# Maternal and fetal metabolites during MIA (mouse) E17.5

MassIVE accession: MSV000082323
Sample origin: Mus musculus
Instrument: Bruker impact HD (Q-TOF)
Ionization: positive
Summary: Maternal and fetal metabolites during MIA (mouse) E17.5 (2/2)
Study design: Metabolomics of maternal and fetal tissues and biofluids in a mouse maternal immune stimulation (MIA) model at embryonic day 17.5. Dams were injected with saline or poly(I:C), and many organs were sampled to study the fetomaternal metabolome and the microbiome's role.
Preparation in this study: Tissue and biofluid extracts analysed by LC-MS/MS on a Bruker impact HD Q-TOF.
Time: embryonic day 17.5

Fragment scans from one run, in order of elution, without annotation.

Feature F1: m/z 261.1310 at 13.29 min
Ion m/z: 261.1287 233.1613 227.0593 222.9775 220.1448 196.0043 189.0870 180.9864 174.9604 164.0993 162.1302 161.0880 146.0202 90.9749
RA: 1.00 0.04 0.06 0.05 0.04 0.05 0.06 0.03 0.03 0.03 0.08 0.04 0.04 0.05

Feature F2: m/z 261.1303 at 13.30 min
Ion m/z: 261.1315 226.8766 221.8668 215.0885 210.8839 196.0049 194.0043 190.9884 177.0071 161.1150 160.0756 136.0448 90.9781 80.9483
RA: 1.00 0.04 0.03 0.03 0.06 0.03 0.03 0.05 0.04 0.03 0.05 0.07 0.12 0.04

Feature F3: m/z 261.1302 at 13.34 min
Ion m/z: 261.1324 244.1159 237.9965 231.1416 219.1225 188.0809 177.0862 146.0959 134.0715 90.9764
RA: 1.00 0.04 0.07 0.06 0.07 0.12 0.04 0.06 0.08 0.07

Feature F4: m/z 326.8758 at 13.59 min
Ion m/z: 325.2705 325.1835 286.9080 284.9177 269.1433 267.0716 263.8869 261.8907 258.8926 258.0095 251.1267 243.9408 238.9264 228.8945 218.9299 216.9183 198.8653 161.0203 158.9638 107.9622 90.9769 80.9463
RA: 0.10 0.09 0.08 0.16 0.10 0.19 0.08 0.21 0.12 0.08 0.07 0.09 0.10 0.17 0.11 0.11 0.09 0.14 0.97 0.09 1.00 0.11

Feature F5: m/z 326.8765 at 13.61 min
Ion m/z: 324.9507 310.0871 281.8961 279.9003 261.8964 261.8594 259.0418 233.8974 230.8896 216.9290 212.8689 210.8856 185.8804 172.0008 158.9633 155.9959 135.0031 124.9571 105.0023 102.9499 90.9760 80.9471
RA: 0.09 0.07 0.11 0.06 0.08 0.05 0.06 0.11 0.10 0.08 0.08 0.07 0.07 0.12 0.69 0.13 0.08 0.09 0.10 0.06 1.00 0.08

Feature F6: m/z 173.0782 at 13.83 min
Ion m/z: 173.0765 130.0601 113.0334 87.0902
RA: 1.00 0.10 0.04 0.06

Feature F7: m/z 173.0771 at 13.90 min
Ion m/z: 173.0788 172.9816 172.2065 172.0738 172.0074
RA: 1.00 0.11 0.05 0.12 0.08

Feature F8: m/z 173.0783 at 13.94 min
Ion m/z: 173.0779 130.0505
RA: 1.00 0.05

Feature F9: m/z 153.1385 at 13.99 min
Ion m/z: 153.1369 84.0842
RA: 1.00 0.05

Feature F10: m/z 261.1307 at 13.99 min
Ion m/z: 261.1304 259.1139 249.2887 233.9054 227.0593 220.8447 218.8996 218.1573 202.9644 177.1337 109.0565 90.9789
RA: 1.00 0.04 0.05 0.03 0.06 0.05 0.04 0.06 0.06 0.06 0.07 0.06

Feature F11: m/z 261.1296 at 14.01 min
Ion m/z: 261.1320 259.2797 259.1162 245.1569 245.0847 244.1212 237.9963 219.9864 219.0264 189.0931 152.9492 134.9986 115.9609 80.9464
RA: 1.00 0.07 0.13 0.06 0.06 0.08 0.10 0.07 0.08 0.05 0.06 0.06 0.05 0.14

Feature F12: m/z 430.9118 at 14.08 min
Ion m/z: 429.3237 428.2706 362.9283 362.8985 350.9986 345.9961 318.0082 294.9334 260.9490 245.0360 230.9797 226.9518 213.0587 200.0223 190.0225 184.8857 167.0089 158.9628 91.9788 90.9769 82.9441 80.9460
RA: 0.23 0.06 0.09 0.05 0.05 0.05 0.05 0.11 0.15 0.05 0.05 1.00 0.06 0.05 0.05 0.06 0.05 0.34 0.06 0.10 0.05 0.21

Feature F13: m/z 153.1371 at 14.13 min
Ion m/z: 153.1376 123.0898 111.0944
RA: 1.00 0.06 0.05

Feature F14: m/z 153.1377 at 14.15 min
Ion m/z: 153.1368 110.0714
RA: 1.00 0.03

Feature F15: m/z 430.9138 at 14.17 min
Ion m/z: 429.3200 428.3069 373.9882 362.9249 346.2768 312.1072 304.9798 294.9329 227.9626 226.9507 215.0254 196.9805 192.9056 184.8874 162.9975 158.9602 150.1240 120.9898 104.9934 91.9786 90.9745 80.9469
RA: 0.15 0.23 0.10 0.10 0.09 0.08 0.08 0.12 0.14 1.00 0.10 0.06 0.09 0.21 0.12 0.20 0.08 0.06 0.07 0.08 0.31 0.14

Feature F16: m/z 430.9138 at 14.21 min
Ion m/z: 429.2515 428.2992 371.1654 362.9751 362.9184 319.0927 316.9648 316.1890 302.9750 298.9702 267.0659 256.9087 251.1226 229.1749 226.9513 216.8403 190.0182 161.0212 160.9657 158.9598 158.9300 90.9760
RA: 0.08 0.15 0.10 0.12 0.07 0.07 0.12 0.08 0.07 0.10 0.07 0.12 0.07 0.08 1.00 0.11 0.09 0.10 0.10 0.36 0.12 0.19

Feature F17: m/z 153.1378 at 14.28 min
Ion m/z: 153.1365 138.1163 109.0753
RA: 1.00 0.05 0.03

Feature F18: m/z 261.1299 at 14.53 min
Ion m/z: 261.1303 255.7455 243.1350 238.0015 228.8965 218.1050 203.1162 192.1163 190.9911 160.0841 136.0895 134.9990 133.0856 125.0320 90.9784
RA: 1.00 0.05 0.05 0.04 0.05 0.07 0.05 0.07 0.06 0.07 0.04 0.03 0.05 0.07 0.19

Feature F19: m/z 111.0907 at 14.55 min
Ion m/z: 111.0898 98.0067
RA: 1.00 0.07

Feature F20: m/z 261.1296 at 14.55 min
Ion m/z: 261.1310 245.0752 228.0580 227.0526 219.1220 196.0030 165.1389 156.0100 147.0572 116.9715 90.9753
RA: 1.00 0.07 0.05 0.05 0.07 0.07 0.05 0.07 0.05 0.06 0.06

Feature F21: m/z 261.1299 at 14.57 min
Ion m/z: 261.1283 259.1354 259.1136 242.1546 220.8497 218.1284 202.1166 202.0909 183.0648 177.1081 173.0998 158.9660 153.1384 124.0892 121.0617 80.9470
RA: 1.00 0.05 0.04 0.05 0.05 0.08 0.06 0.05 0.08 0.07 0.04 0.10 0.08 0.09 0.06 0.06

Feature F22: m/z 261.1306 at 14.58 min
Ion m/z: 261.1297 237.9878 218.9913 215.9258 205.1172 196.1160 195.0735 194.9904 175.0984 111.8892 90.9785
RA: 1.00 0.05 0.06 0.03 0.05 0.04 0.02 0.04 0.05 0.02 0.08

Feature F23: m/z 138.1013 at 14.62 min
Ion m/z: 138.1030 136.1184 121.0732
RA: 1.00 0.05 0.04

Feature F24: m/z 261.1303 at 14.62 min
Ion m/z: 261.1321 243.1364 219.1171 217.1259 189.0866 187.1126 179.1561 174.1222 165.0936 161.0951 161.0646 146.0741
RA: 1.00 0.07 0.05 0.09 0.09 0.13 0.08 0.12 0.14 0.11 0.15 0.12

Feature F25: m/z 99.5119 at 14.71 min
Ion m/z: 98.0091 97.0087 96.0087 91.0089 88.0052
RA: 0.06 1.00 0.06 0.03 0.29

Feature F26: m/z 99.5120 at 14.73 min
Ion m/z: 98.0087 97.1083 97.0087 92.9528 88.1179 88.0041 87.0047 78.9988
RA: 0.08 0.04 1.00 0.04 0.04 0.42 0.03 0.07

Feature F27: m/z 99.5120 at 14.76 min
Ion m/z: 98.0100 97.0091 96.0077 92.9468 89.0020 88.0035 87.0052 74.9361
RA: 0.11 1.00 0.09 0.06 0.04 0.38 0.06 0.04

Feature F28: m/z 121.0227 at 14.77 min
Ion m/z: 118.9648 117.9465 116.9474 115.9575 114.9775 114.9420 113.9603 110.0148 109.0174 107.9951 107.0120 106.0134 100.0036 96.9405 90.9465 88.0272 88.0032 78.9305
RA: 0.81 0.35 0.56 0.33 0.56 0.32 0.37 0.42 0.98 0.33 0.60 0.56 0.51 0.42 0.53 1.00 0.63 0.33

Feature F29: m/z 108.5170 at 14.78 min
Ion m/z: 106.9694 106.0116 105.0146 104.9889 104.0179 101.0122 100.0152 98.9494 98.0142 97.9879 97.0089 96.9858 96.0893 96.0090 95.0103 90.9476 90.0051 88.0031 87.0028 86.0060 77.9995
RA: 0.07 0.06 0.07 0.05 0.06 0.08 0.03 0.07 1.00 0.04 0.07 0.06 0.06 0.50 0.15 0.04 0.06 0.16 0.53 0.23 0.05

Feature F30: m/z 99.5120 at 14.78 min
Ion m/z: 98.0067 97.0095 96.0082 89.0024 88.0044 87.0037 77.9992 74.9377
RA: 0.15 1.00 0.30 0.04 0.36 0.35 0.06 0.05

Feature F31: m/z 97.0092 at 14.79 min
Ion m/z: 95.0084 94.0134 90.9472 87.0025 86.0051
RA: 0.38 0.54 0.24 1.00 0.50

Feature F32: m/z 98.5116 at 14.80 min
Ion m/z: 97.0090 96.0091 95.0097 88.0041 87.0039 86.0069 78.9997 78.0019
RA: 0.42 0.77 0.05 0.11 1.00 0.10 0.03 0.04

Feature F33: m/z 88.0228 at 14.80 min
Ion m/z: 86.0051 81.9631 77.9992
RA: 1.00 0.23 0.61

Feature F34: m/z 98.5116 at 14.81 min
Ion m/z: 97.0080 96.0088 95.0101 90.9463 88.9498 88.0062 87.0034 86.0030 77.9955
RA: 0.10 1.00 0.08 0.11 0.03 0.07 0.96 0.09 0.04

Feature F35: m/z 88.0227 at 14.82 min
Ion m/z: 86.0060 77.9988
RA: 1.00 0.10

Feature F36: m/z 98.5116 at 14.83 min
Ion m/z: 97.0107 96.0089 95.0118 90.9465 88.0046 87.0034 86.0057
RA: 0.06 0.96 0.07 0.10 0.04 1.00 0.07

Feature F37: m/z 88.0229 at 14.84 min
Ion m/z: 86.0059 85.0107 77.9986
RA: 1.00 0.18 0.22

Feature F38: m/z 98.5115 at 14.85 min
Ion m/z: 97.0065 96.0088 95.0112 90.9475 87.0038 86.0056 77.9976
RA: 0.03 0.76 0.10 0.05 1.00 0.12 0.07

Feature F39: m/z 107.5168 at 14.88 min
Ion m/z: 105.0291 97.9923 96.0106 95.0129 93.0187 88.9528 86.0062 80.0114
RA: 0.57 0.39 0.42 0.89 0.77 0.26 1.00 0.42

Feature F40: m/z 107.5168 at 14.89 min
Ion m/z: 106.0160 105.0003 104.0174 99.9572 97.9483 96.0100 95.0099 93.0199 88.9520 88.9338 86.0059 79.0176
RA: 0.17 0.14 0.13 0.14 0.13 0.16 0.20 1.00 0.14 0.12 0.30 0.18

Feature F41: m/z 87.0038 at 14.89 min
Ion m/z: 87.0038 85.0080 84.0142 75.0112
RA: 1.00 0.16 0.30 0.14

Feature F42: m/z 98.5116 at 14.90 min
Ion m/z: 97.0106 96.0089 95.0102 90.9479 87.0039 86.0053 77.9979
RA: 0.04 0.96 0.04 0.03 1.00 0.06 0.08

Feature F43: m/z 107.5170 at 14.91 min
Ion m/z: 97.9881 97.9498 97.0063 96.0127 93.0195 87.0035 86.1002 86.0066 79.0209
RA: 0.25 0.09 0.19 0.13 1.00 0.53 0.17 0.95 0.17

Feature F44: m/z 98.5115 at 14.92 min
Ion m/z: 97.0075 96.0088 95.0106 90.9472 87.0037 86.0058 77.9988
RA: 0.05 0.90 0.07 0.05 1.00 0.08 0.09

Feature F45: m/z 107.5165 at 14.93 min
Ion m/z: 102.0091 97.9838 96.0112 95.0117 93.0185 87.0035 86.0072 84.0146
RA: 0.22 0.21 0.27 0.72 0.63 0.58 1.00 0.34

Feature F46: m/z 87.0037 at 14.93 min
Ion m/z: 87.0019 86.0055
RA: 1.00 0.51

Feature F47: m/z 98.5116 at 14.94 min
Ion m/z: 96.0088 95.0100 87.0037 86.0061 77.9982
RA: 1.00 0.06 0.97 0.05 0.06

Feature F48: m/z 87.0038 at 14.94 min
Ion m/z: 87.0070 86.5065
RA: 1.00 0.60

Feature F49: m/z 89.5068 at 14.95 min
Ion m/z: 87.0039 86.0060 77.9992
RA: 1.00 0.05 0.09

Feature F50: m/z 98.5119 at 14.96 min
Ion m/z: 97.0097 96.0092 95.0122 90.9471 87.0040 86.0068 77.9987
RA: 0.04 0.49 0.03 0.08 1.00 0.06 0.07

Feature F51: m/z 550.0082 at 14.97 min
Ion m/z: 540.4979 539.5070 539.0015 538.5034 538.0110 537.5037 537.0030 527.9954 527.4963 526.9943 526.5060 184.9568 135.9692 134.9729 133.9701 115.9573 90.9473
RA: 0.04 0.06 0.17 1.00 0.06 0.08 0.04 0.08 0.14 0.79 0.04 0.05 0.04 0.03 0.07 0.15 0.06

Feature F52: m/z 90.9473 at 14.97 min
Ion m/z: 90.9464 89.0015 88.0239 87.0040 86.0076 82.0546
RA: 0.21 0.03 0.11 1.00 0.03 0.03

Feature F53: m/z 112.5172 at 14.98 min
Ion m/z: 109.0186 108.9569 108.0156 107.0135 106.0144 103.9450 101.9462 100.9435 99.9463 99.0126 98.0072 97.0098 96.0097 95.9463 91.9477 90.9470 90.0055 89.0015 88.9526 88.0041 87.0040 78.0000
RA: 0.09 0.18 0.04 0.16 0.63 0.04 0.03 0.19 0.15 0.18 0.24 0.72 0.26 0.04 0.03 1.00 0.07 0.14 0.11 0.53 0.43 0.08

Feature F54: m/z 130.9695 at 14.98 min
Ion m/z: 128.9510 127.9508 120.9664 118.9673 116.9758 113.9622 111.9674 108.9599 107.9766 107.0150 105.9988 100.9418 100.0152 98.9479 97.0087 90.9473 90.9049 89.9654 88.9524 88.0502 87.0033 85.9612
RA: 0.07 0.06 0.08 0.19 0.06 1.00 0.13 0.07 0.06 0.08 0.09 0.10 0.08 0.06 0.18 0.95 0.09 0.06 0.06 0.08 0.13 0.06

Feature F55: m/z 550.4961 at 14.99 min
Ion m/z: 545.9492 539.5035 538.9996 538.5004 538.4493 538.3522 537.9977 537.5031 537.0018 527.9979 527.4901 526.9929 526.5048 525.9954 517.9851 453.9414 420.7539 184.9494 166.9446 133.9697 131.9720 115.9580
RA: 0.05 0.09 0.35 0.99 0.07 0.04 0.04 0.06 0.04 0.04 0.28 1.00 0.08 0.08 0.04 0.05 0.05 0.07 0.07 0.11 0.04 0.07

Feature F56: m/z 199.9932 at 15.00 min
Ion m/z: 195.9681 177.9817 176.9722 174.9765 159.9661 158.9607 158.0036 153.9560 149.9797 146.9604 136.9557 135.9439 131.9732 128.9503 118.9391 116.9731 115.9772 114.9706 113.9597 108.9602 106.9908 90.9481
RA: 0.19 0.31 1.00 0.19 0.34 0.71 0.23 0.49 0.16 0.34 0.14 0.22 0.18 0.75 0.14 0.13 0.25 0.90 0.15 0.16 0.13 0.51

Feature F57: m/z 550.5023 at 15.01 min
Ion m/z: 548.5043 545.9631 541.8976 540.4914 540.0005 539.5026 538.9983 538.5040 538.4397 537.4891 537.0023 528.5021 527.9984 527.4910 527.2363 526.9935 526.9448 526.0012 202.9662 133.9684 115.9582 113.9643
RA: 0.03 0.04 0.03 0.05 0.04 0.13 0.21 0.57 0.06 0.05 0.05 0.03 0.07 0.19 0.04 1.00 0.04 0.03 0.03 0.22 0.13 0.08

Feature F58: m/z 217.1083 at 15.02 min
Ion m/z: 215.0867 215.0508 208.8841 196.9563 195.0157 194.9344 191.9966 176.9747 176.9409 174.9546 157.9271 154.1247 152.9607 151.9858 148.9612 144.0357 139.0179 131.9738 130.9328 120.9820 95.0517 79.0209
RA: 0.61 0.30 0.23 1.00 0.32 0.25 0.41 0.29 0.33 0.25 0.28 0.31 0.22 0.25 0.27 0.26 0.25 0.24 0.26 0.23 0.26 0.28
